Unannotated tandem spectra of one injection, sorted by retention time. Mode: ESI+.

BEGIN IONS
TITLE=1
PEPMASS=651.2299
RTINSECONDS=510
133.0896 16
309.2838 237
310.2884 33
337.1107 999
338.1138 216
339.1172 30
648.4418 14
649.4472 18
END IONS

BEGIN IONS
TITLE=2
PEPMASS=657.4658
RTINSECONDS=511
133.0864 7
309.2853 7
310.2862 11
311.2959 14
337.1195 7
339.1192 8
654.4704 9
655.3954 7
655.4451 10
657.4651 999
END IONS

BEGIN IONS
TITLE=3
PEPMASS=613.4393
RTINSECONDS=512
135.1198 6
273.0929 6
310.2850 18
311.2864 6
317.1806 37
337.1115 6
610.3538 7
611.4191 110
611.9147 82
613.4385 999
END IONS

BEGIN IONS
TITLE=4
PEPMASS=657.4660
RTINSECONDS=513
337.1087 81
339.1169 41
340.1247 41
655.4435 88
655.4864 75
657.4655 999
END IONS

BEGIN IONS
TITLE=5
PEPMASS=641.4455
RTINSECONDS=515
140.0718 18
157.1259 18
175.1369 30
325.2052 129
326.2057 29
337.1098 85
447.2990 22
638.4257 38
639.4297 53
641.4473 999
END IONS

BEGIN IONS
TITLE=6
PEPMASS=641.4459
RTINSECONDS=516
117.0926 48
175.1356 24
233.1774 21
297.2872 23
325.2075 60
337.1089 68
389.2569 32
563.3841 24
621.4302 21
641.4455 999
END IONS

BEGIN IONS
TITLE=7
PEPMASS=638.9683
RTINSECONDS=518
117.0929 461
175.1361 261
186.1243 247
325.2066 999
331.2148 301
337.1100 767
338.1155 247
389.2568 398
447.3022 449
637.4517 317
END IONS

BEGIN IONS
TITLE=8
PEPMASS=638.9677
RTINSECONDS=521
325.2051 681
337.1094 999
338.1195 265
389.2577 280
505.3424 267
635.4855 302
636.4553 249
636.4989 330
637.4178 306
637.4620 304
END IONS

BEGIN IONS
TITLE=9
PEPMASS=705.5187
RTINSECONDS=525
117.0924 101
337.1081 47
365.1417 999
366.1448 241
540.4696 53
542.4512 225
543.4532 62
703.4579 91
703.5146 106
705.5236 253
END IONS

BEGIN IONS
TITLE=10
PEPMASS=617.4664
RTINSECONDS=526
317.1753 81
331.9570 62
393.9753 91
413.9812 66
455.9932 137
475.9970 132
477.9958 187
540.0132 639
558.0223 227
617.4684 999
END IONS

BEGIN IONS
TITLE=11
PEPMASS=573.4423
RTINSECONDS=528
261.1138 102
337.1087 168
338.1160 28
365.1403 85
571.3635 17
571.4029 27
573.4424 999
END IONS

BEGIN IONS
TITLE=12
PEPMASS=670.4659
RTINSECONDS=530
117.0925 27
175.1354 20
337.1134 18
365.1413 16
389.2550 26
447.3006 28
505.3417 17
563.3770 16
667.5210 15
670.4668 999
END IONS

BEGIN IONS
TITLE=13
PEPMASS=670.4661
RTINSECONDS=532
117.0934 29
175.1355 19
365.1461 18
389.2604 27
407.2104 35
447.3039 28
505.3429 22
563.3911 25
621.4297 21
670.4658 999
END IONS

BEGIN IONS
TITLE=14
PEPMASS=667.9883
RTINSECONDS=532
117.0920 999
157.1042 621
175.1345 806
233.1753 458
365.1434 636
389.2597 761
447.2971 601
505.3453 428
563.3908 851
665.4961 478
END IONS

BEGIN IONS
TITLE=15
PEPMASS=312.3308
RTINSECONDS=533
71.0529 12
88.0777 186
105.0361 118
149.0620 335
150.0638 15
310.3150 36
312.3315 999
END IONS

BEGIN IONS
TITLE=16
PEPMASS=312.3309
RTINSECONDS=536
88.0775 97
105.0351 419
107.0866 46
116.9714 99
135.0821 69
149.0621 999
150.0640 40
310.3167 57
312.3315 542
END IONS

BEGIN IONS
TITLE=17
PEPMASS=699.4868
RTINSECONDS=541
117.0934 58
175.1367 29
233.1779 19
389.2552 36
447.3014 30
505.3416 20
563.3871 23
621.4195 18
697.4755 20
699.4882 999
END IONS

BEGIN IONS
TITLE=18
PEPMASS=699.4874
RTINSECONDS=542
117.0928 41
157.1045 17
175.1345 28
389.2564 31
447.2991 31
505.3451 32
563.3876 21
621.4260 18
679.4686 32
699.4872 999
END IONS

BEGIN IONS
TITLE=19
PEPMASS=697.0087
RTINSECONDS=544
117.0929 870
175.1367 770
186.1255 552
233.1781 437
389.2584 388
447.2983 999
505.3406 594
563.3814 485
679.4682 451
693.4642 760
END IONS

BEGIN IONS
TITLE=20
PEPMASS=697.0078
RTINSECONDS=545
117.0922 999
157.1073 445
157.1239 473
175.1346 484
186.1258 589
389.2559 952
447.3036 615
505.3452 442
563.3773 489
621.4239 623
END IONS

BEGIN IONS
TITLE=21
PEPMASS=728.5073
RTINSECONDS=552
175.1363 36
447.2980 48
621.4279 30
724.9805 43
725.5069 159
725.8430 160
725.9768 27
726.1742 107
726.5103 73
728.5082 999
END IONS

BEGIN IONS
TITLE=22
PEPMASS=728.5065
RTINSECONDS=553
117.0924 41
389.2540 34
447.2971 39
563.3798 35
724.9769 50
725.5052 139
725.8396 139
726.1775 108
726.5079 53
728.5076 999
END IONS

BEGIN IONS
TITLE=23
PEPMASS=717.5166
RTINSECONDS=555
117.0920 999
157.1226 286
175.1347 773
233.1781 427
389.2564 631
447.2987 938
505.3411 607
563.3823 516
621.4222 441
679.4669 310
END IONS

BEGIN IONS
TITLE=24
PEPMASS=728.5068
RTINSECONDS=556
337.1071 39
389.2538 30
447.3034 34
505.3398 37
563.3864 38
725.5093 86
725.8417 97
726.1766 61
726.5106 40
728.5069 999
END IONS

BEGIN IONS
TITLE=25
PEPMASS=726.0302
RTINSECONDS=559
115.0780 497
117.0909 999
175.1365 504
186.1280 485
387.2411 440
389.2554 809
447.2963 709
505.3418 575
563.3844 432
621.4274 515
END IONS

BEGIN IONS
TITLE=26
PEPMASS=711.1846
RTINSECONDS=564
87.0455 345
108.0874 728
115.0766 419
117.0925 620
157.1246 404
175.1353 437
337.1084 330
365.1407 999
366.1434 853
621.4273 329
END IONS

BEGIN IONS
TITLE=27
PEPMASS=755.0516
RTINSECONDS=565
117.0920 999
175.1356 864
233.1792 634
389.2573 764
447.2963 930
505.3407 888
563.3844 789
621.4316 673
679.4702 629
737.5140 576
END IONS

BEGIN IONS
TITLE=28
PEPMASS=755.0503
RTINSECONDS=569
117.0936 863
157.1048 570
175.1346 786
186.1254 603
389.2555 673
447.2990 924
505.3413 786
563.3810 999
621.4255 859
679.4728 558
END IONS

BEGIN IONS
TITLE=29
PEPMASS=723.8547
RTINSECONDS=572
117.0919 736
175.1374 633
409.2726 895
438.2946 833
447.2950 990
467.3111 900
496.3376 673
720.4879 999
720.9932 903
721.5134 675
END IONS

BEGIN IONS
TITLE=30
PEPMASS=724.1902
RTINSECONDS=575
117.0933 999
175.1353 716
389.2554 747
438.2915 728
447.2963 701
467.3164 803
496.3377 641
505.3412 771
563.3848 657
679.4678 659
END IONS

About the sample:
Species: Homo sapiens
Mass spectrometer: maXis
Preparation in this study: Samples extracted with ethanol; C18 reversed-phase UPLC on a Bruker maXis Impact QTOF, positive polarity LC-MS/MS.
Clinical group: healthy late preterm infant
Material: oral cavity swab
Method: C18 RP-UPLC maXis Impact positive mode
